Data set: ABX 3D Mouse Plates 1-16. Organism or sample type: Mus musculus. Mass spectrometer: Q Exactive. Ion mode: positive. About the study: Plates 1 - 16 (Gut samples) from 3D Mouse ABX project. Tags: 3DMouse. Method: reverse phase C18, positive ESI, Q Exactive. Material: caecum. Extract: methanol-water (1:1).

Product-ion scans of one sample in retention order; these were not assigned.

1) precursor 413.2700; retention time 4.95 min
major [> 30 %]: 413.2643. minor [≤ 10 %]: 395.2952,81.0699,105.0702,159.1176,93.0701,135.1169,119.0860,95.0857.

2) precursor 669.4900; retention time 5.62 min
major [> 30 %]: 669.4913. moderate [10–30 %]: 86.0965. minor [≤ 10 %]: 72.0811,120.0808,70.0657,221.7704,450.3570,177.9222,182.2305,67.0183.

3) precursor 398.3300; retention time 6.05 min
major [> 30 %]: 85.0286,398.3272. moderate [10–30 %]: 60.0813. minor [≤ 10 %]: 145.0607,296.2947.

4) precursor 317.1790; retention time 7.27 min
major [> 30 %]: 317.1784. minor [≤ 10 %]: 56.9652,243.2079,72.9509,58.9220.

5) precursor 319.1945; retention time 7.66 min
major [> 30 %]: 319.1944. moderate [10–30 %]: 56.9653. minor [≤ 10 %]: 71.9521,230.7888,251.0853.

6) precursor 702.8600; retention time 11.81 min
major [> 30 %]: 226.9519,158.9643,90.9767. moderate [10–30 %]: 184.0735,362.9260. minor [≤ 10 %]: 294.9388.

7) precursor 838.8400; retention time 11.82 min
major [> 30 %]: 226.9519,158.9643,90.9767. moderate [10–30 %]: 362.9273. minor [≤ 10 %]: 430.9139,294.9395,226.9744.

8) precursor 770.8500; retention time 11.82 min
major [> 30 %]: 226.9517,158.9643,90.9768. moderate [10–30 %]: 362.9252. minor [≤ 10 %]: 294.9396.

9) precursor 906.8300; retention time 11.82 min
major [> 30 %]: 226.9518,158.9639,90.9766. moderate [10–30 %]: 430.9104. minor [≤ 10 %]: 362.9268,200.9955,370.8839,227.1855,57.9813,285.8180,184.9516,77.0406,51.9036.
